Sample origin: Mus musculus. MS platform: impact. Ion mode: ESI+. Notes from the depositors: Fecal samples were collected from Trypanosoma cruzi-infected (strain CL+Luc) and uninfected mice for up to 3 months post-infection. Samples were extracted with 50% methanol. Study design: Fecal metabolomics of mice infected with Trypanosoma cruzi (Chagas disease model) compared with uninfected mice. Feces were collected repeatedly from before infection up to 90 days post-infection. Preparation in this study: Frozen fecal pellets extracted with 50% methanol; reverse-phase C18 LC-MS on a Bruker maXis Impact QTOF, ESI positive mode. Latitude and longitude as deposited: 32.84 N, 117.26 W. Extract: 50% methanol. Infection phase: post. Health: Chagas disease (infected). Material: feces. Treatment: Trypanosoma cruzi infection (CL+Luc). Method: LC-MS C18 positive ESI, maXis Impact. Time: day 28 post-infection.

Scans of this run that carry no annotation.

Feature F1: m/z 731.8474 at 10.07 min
mz <- c(117.0954, 175.1370, 682.7880, 683.1278, 133.0903, 89.0651, 728.8123, 115.0793, 712.4779, 677.7816, 233.1781, 677.4481, 729.4872, 446.2908, 709.4616, 729.1455, 157.1247, 695.4564, 533.3449, 712.1381, 461.2923, 87.0487)
intensity <- c(100, 82, 63, 59, 56, 54, 52, 51, 48, 47, 46, 46, 46, 44, 42, 42, 41, 41, 39, 39, 39, 39)

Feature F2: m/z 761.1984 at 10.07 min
mz <- c(447.2917, 117.0948, 467.3115, 746.5000, 175.1370, 737.5010, 496.3307, 505.3402, 438.2899, 563.3762, 99.0842, 409.2679, 746.1705, 679.4673, 731.4829, 438.7893, 621.4235, 467.8135, 115.0788, 157.1257, 389.2498, 133.0901)
intensity <- c(100, 93, 84, 77, 74, 68, 67, 65, 62, 62, 61, 61, 57, 54, 53, 53, 51, 50, 49, 46, 45, 43)

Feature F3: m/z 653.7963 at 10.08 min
mz <- c(117.0951, 447.2947, 175.1373, 563.3793, 389.2538, 108.0899, 505.3334, 621.4191, 87.0491, 391.2308, 115.0801, 99.0840, 449.2749, 233.1783, 157.1256, 475.3087, 137.1105, 333.1908, 507.3173, 371.2420, 446.2905, 504.3318)
intensity <- c(100, 85, 69, 65, 65, 63, 56, 52, 50, 48, 44, 42, 40, 38, 37, 33, 31, 30, 29, 29, 28, 28)

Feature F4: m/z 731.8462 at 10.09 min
mz <- c(117.0952, 157.1269, 115.0798, 99.0841, 175.1368, 133.0902, 432.2718, 709.4727, 108.0910, 695.4597, 87.0482, 233.1785, 477.3054, 682.7963, 677.4518, 453.2927, 505.3377, 678.1163, 447.2968, 535.3442, 177.1163, 463.2919)
intensity <- c(100, 64, 57, 50, 46, 45, 44, 42, 40, 40, 40, 38, 38, 35, 35, 34, 33, 33, 32, 32, 31, 31)

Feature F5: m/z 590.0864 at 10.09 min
mz <- c(447.2924, 117.0944, 389.2526, 505.3387, 587.5504, 175.1372, 108.0905, 563.3792, 331.2115, 87.0487, 99.0842, 157.1254, 313.1983, 588.5504, 564.3856, 409.2762, 233.1778, 433.2798, 506.3404, 371.2417)
intensity <- c(100, 73, 71, 67, 61, 54, 53, 52, 37, 34, 33, 28, 28, 27, 26, 25, 23, 23, 22, 21)

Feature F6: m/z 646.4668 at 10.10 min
mz <- c(117.0952, 447.2953, 389.2529, 446.2875, 417.2669, 505.3364, 475.3064, 409.2692, 175.1366, 405.2493, 504.3299, 438.2888, 388.2448, 115.0796, 359.2247, 133.0902, 643.4241, 380.2497, 424.2751, 463.2898, 467.3089, 446.7880)
intensity <- c(100, 96, 95, 95, 87, 74, 67, 64, 59, 54, 52, 51, 50, 46, 45, 42, 40, 38, 38, 37, 37, 36)

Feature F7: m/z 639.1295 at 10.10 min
mz <- c(117.0952, 175.1373, 108.0902, 157.1262, 87.0492, 389.2544, 635.6694, 505.3360, 99.0844, 447.2949, 347.2060, 621.4164, 115.0792, 233.1782, 405.2469, 637.4244, 137.1110, 563.3759, 637.1899, 463.2880, 635.4201, 429.2834)
intensity <- c(100, 86, 82, 76, 72, 69, 67, 59, 56, 56, 49, 48, 47, 46, 46, 41, 39, 38, 37, 36, 34, 34)

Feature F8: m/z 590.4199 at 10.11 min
mz <- c(447.2932, 389.2527, 587.5491, 505.3321, 117.0954, 563.3781, 175.1360, 331.2103, 87.0488, 409.2706, 157.1257, 496.3287, 467.3130)
intensity <- c(100, 98, 77, 75, 66, 54, 48, 45, 43, 41, 40, 32, 30)

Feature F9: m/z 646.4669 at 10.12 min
mz <- c(117.0948, 447.2946, 389.2529, 417.2658, 409.2701, 446.2860, 475.3089, 438.2906, 504.3306, 505.3362, 175.1363, 388.2462, 405.2490, 467.3105, 380.2488, 463.2891, 475.8109, 563.3762, 351.2291, 233.1797, 347.2071, 533.3497)
intensity <- c(100, 97, 83, 80, 77, 77, 71, 63, 60, 59, 56, 52, 50, 46, 46, 46, 45, 42, 41, 40, 39, 39)

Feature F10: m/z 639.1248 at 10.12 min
mz <- c(117.0951, 447.2958, 108.0905, 175.1368, 157.1253, 621.4189, 505.3357, 405.2487, 87.0490, 389.2526, 563.3777, 115.0788, 233.1781, 99.0844, 347.2069, 137.1111, 635.6655, 186.1272, 448.2975, 313.2014, 429.2841, 371.2418)
intensity <- c(100, 98, 81, 79, 64, 58, 57, 54, 52, 50, 50, 48, 47, 44, 36, 35, 34, 32, 30, 29, 29, 28)

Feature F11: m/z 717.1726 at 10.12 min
mz <- c(117.0951, 175.1359, 157.1262, 133.0906, 233.1778, 99.0851, 115.0795, 108.0895, 497.3204, 447.2932, 477.3057, 177.1149, 709.4730, 419.2645, 446.2878, 389.2516, 714.1442, 381.2406, 439.2811, 475.3101, 697.8022, 679.4562)
intensity <- c(100, 87, 60, 59, 55, 53, 53, 51, 48, 46, 44, 40, 38, 38, 38, 37, 36, 36, 36, 35, 35, 35)

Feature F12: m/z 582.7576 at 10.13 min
mz <- c(447.2956, 409.2705, 389.2529, 438.2898, 380.2498, 467.3107, 117.0948, 505.3361, 496.3302, 313.2013, 175.1362, 409.7721, 438.7943, 467.8150, 371.2424, 563.3758, 351.2291, 496.8338, 448.2994, 525.3522, 429.2849, 390.2532)
intensity <- c(100, 76, 73, 73, 63, 58, 51, 47, 40, 37, 37, 36, 33, 32, 30, 29, 28, 23, 20, 20, 20, 20)

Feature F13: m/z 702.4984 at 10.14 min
mz <- c(175.1364, 117.0953, 87.0493, 108.0904, 699.4798, 405.2457, 447.2997, 419.2611, 446.2878, 115.0793, 579.3717, 651.4351, 699.7261, 89.0631, 157.1271, 99.0854, 233.1760, 389.2555, 593.3899, 683.4624, 699.9791, 563.3832)
intensity <- c(100, 89, 67, 62, 53, 50, 48, 48, 47, 44, 42, 42, 42, 41, 39, 38, 37, 37, 35, 34, 33, 33)

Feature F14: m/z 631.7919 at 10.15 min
mz <- c(424.2763, 447.2942, 395.2545, 117.0953, 453.2971, 389.2544, 419.2662, 482.3178, 409.2696, 380.2494, 438.2929, 175.1368, 366.2339, 511.3350, 629.0862, 505.3359, 424.7784, 477.3075, 467.3108, 233.1780, 628.7506, 496.3323)
intensity <- c(100, 91, 86, 85, 84, 75, 69, 67, 63, 61, 59, 52, 51, 49, 49, 48, 48, 46, 45, 44, 44, 44)

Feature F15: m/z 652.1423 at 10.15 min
mz <- c(648.7662, 649.1032, 447.2950, 389.2538, 649.4397, 117.0949, 621.4196, 563.3804, 505.3367, 648.4371, 175.1368, 475.3101, 446.2913, 409.2674, 637.4183, 463.2893, 533.3509, 99.0852, 157.1255, 133.0897, 380.2507, 504.3294)
intensity <- c(100, 74, 54, 51, 47, 37, 37, 35, 35, 31, 27, 26, 25, 24, 22, 20, 20, 20, 19, 19, 19, 19)

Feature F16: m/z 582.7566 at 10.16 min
mz <- c(447.2963, 389.2536, 438.2899, 467.3118, 409.2707, 380.2489, 505.3402, 496.3334, 117.0952, 313.2033, 175.1368, 351.2277, 438.7896, 467.8135, 525.3506, 563.3792, 429.2864, 409.7744, 331.2108, 380.7524, 157.1077, 371.2457)
intensity <- c(100, 87, 86, 70, 67, 56, 52, 47, 46, 44, 44, 43, 42, 37, 37, 32, 32, 32, 31, 29, 28, 27)

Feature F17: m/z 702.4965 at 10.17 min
mz <- c(117.0953, 175.1364, 157.1266, 233.1772, 99.0846, 115.0792, 447.2966, 699.4801, 505.3368, 108.0903, 679.4632, 133.0901, 695.4540, 419.2624, 699.9800, 389.2516, 405.2477, 87.0495, 424.2722, 482.3160, 347.2072, 699.7266)
intensity <- c(100, 77, 73, 60, 55, 55, 54, 48, 48, 48, 46, 46, 44, 43, 41, 41, 40, 38, 35, 31, 31, 31)

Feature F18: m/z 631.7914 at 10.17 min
mz <- c(447.2952, 424.2750, 453.2947, 482.3155, 409.2686, 419.2652, 395.2549, 389.2531, 117.0948, 366.2343, 477.3060, 380.2484, 511.3368, 361.2204, 505.3369, 438.2917, 175.1367, 467.3134, 351.2272, 186.1281, 540.3548, 482.8206)
intensity <- c(100, 99, 94, 93, 89, 88, 80, 76, 72, 66, 62, 61, 60, 57, 57, 54, 53, 50, 47, 47, 43, 41)

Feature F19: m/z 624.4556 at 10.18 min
mz <- c(622.0295, 117.0948, 108.0903, 175.1364, 447.2969, 621.4186, 389.2522, 87.0490, 157.1248, 505.3376, 115.0795, 137.1098, 233.1784, 99.0833, 361.2241, 563.3763, 540.0129, 419.2660, 166.1321, 331.2110, 593.3908, 448.2979)
intensity <- c(100, 22, 21, 20, 17, 15, 14, 13, 12, 12, 12, 11, 11, 10, 9, 9, 8, 8, 8, 7, 6, 6)

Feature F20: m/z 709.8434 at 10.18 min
mz <- c(653.4413, 117.0953, 447.2951, 687.7968, 175.1363, 425.2643, 389.2537, 454.2865, 512.3257, 409.2702, 687.4651, 483.3060, 505.3363, 707.4676, 396.2429, 653.7758, 133.0903, 115.0798, 363.2008, 688.1340, 541.3513, 461.2939)
intensity <- c(100, 91, 84, 78, 78, 73, 70, 67, 67, 66, 62, 60, 60, 56, 56, 54, 53, 50, 50, 50, 47, 44)

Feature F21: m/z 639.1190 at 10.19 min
mz <- c(447.2965, 389.2529, 505.3355, 621.4172, 117.0949, 453.2941, 563.3796, 438.2892, 175.1365, 380.2479, 477.3057)
intensity <- c(100, 92, 83, 65, 64, 55, 52, 49, 45, 44, 44)

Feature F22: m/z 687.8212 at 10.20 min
mz <- c(117.0954, 108.0908, 175.1354, 157.1261, 685.4642, 115.0802, 505.3374, 447.2947, 389.2527, 684.9587, 99.0855, 419.2645, 87.0500, 133.0899, 563.3817, 233.1776, 424.2714, 651.4323, 137.1114, 391.2326, 685.9618, 685.2159)
intensity <- c(100, 58, 56, 49, 47, 44, 43, 42, 42, 41, 39, 39, 35, 34, 34, 34, 33, 31, 29, 29, 28, 27)

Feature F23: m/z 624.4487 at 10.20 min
mz <- c(622.0298, 117.0955, 621.4166, 447.2949, 389.2526, 108.0900, 505.3375, 157.1259, 175.1356, 563.3773, 115.0797, 540.0058, 137.1107, 433.2779, 87.0489, 166.1319, 233.1778, 489.3235, 313.1983, 419.2648, 448.2982, 186.1279)
intensity <- c(100, 22, 21, 19, 18, 16, 13, 13, 12, 11, 10, 8, 8, 7, 7, 7, 7, 6, 6, 5, 5, 5)

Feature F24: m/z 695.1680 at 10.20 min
mz <- c(117.0957, 461.2962, 432.2720, 175.1364, 403.2535, 447.2960, 639.1017, 389.2527, 519.3345, 638.7673, 505.3368, 380.2502, 431.2794, 490.3135, 409.2673, 693.4543, 639.4346, 89.0643, 377.2179, 438.2916, 133.0900, 99.0851)
intensity <- c(100, 78, 69, 64, 62, 61, 61, 55, 53, 53, 52, 48, 48, 48, 48, 46, 44, 43, 43, 42, 40, 39)

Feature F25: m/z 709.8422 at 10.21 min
mz <- c(687.7979, 687.4641, 688.1318, 454.2843, 117.0953, 447.2958, 389.2531, 505.3378, 396.2432, 707.4673, 425.2639, 363.2009, 512.3270, 483.3051, 570.3703, 541.3478, 688.4701, 175.1355, 707.7972, 409.2703, 380.2503, 621.4163)
intensity <- c(100, 79, 79, 59, 50, 49, 48, 47, 44, 44, 41, 41, 41, 39, 39, 37, 35, 34, 34, 32, 32, 32)

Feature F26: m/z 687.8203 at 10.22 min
mz <- c(117.0948, 175.1367, 447.2951, 389.2540, 505.3387, 115.0798, 157.1265, 99.0849, 108.0914, 679.4607, 87.0483, 563.3788, 435.2570, 621.4185, 491.3206, 684.9625, 233.1786, 89.0635, 433.2789, 439.2786, 453.2922, 685.4610)
intensity <- c(100, 93, 67, 59, 59, 56, 55, 51, 45, 42, 41, 39, 37, 36, 34, 34, 33, 33, 33, 32, 32, 30)

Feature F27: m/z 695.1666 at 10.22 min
mz <- c(432.2736, 117.0953, 447.2955, 461.2946, 490.3138, 389.2534, 403.2510, 548.3588, 519.3351, 151.0887, 409.2697, 377.2165, 505.3364, 438.2890, 490.8156, 133.0900, 175.1370, 374.2327, 157.1254, 693.4553, 345.2087, 461.7950)
intensity <- c(100, 89, 87, 85, 83, 77, 76, 61, 59, 59, 58, 58, 58, 56, 55, 54, 50, 49, 48, 46, 46, 45)

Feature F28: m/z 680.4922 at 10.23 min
mz <- c(117.0947, 389.2499, 677.4459, 439.2799, 468.3038, 410.2601, 175.1360, 447.2918, 497.3208, 446.2875, 453.2953, 678.1172, 526.3405, 475.3071, 133.0899, 678.4529, 381.2402, 424.2731, 417.2632, 395.2529, 438.2890, 157.1253)
intensity <- c(100, 75, 68, 67, 66, 65, 64, 62, 61, 58, 58, 52, 52, 51, 50, 50, 48, 46, 46, 46, 44, 43)

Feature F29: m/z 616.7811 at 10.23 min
mz <- c(117.0954, 431.2819, 447.2942, 433.2789, 389.2520, 438.2900, 409.2713, 460.3036, 402.2601, 373.2404, 489.3213, 375.2378, 467.3112, 505.3373, 351.2290, 175.1356, 431.7863, 380.7505, 491.3202, 460.8072, 518.3431, 489.8250)
intensity <- c(100, 85, 83, 80, 78, 76, 73, 72, 65, 61, 56, 55, 53, 45, 45, 44, 42, 41, 40, 40, 38, 37)

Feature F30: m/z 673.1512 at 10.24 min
mz <- c(671.4421, 175.1368, 117.0949, 447.2934, 115.0795, 157.1257, 108.0902, 389.2548, 505.3370, 87.0486, 137.1118, 99.0840, 233.1767, 449.2773, 563.3751, 361.2253, 391.2315, 186.1275, 313.2013, 166.1313, 621.4224, 419.2647)
intensity <- c(100, 54, 52, 45, 37, 35, 33, 31, 28, 27, 24, 23, 23, 22, 22, 20, 18, 18, 17, 17, 16, 16)
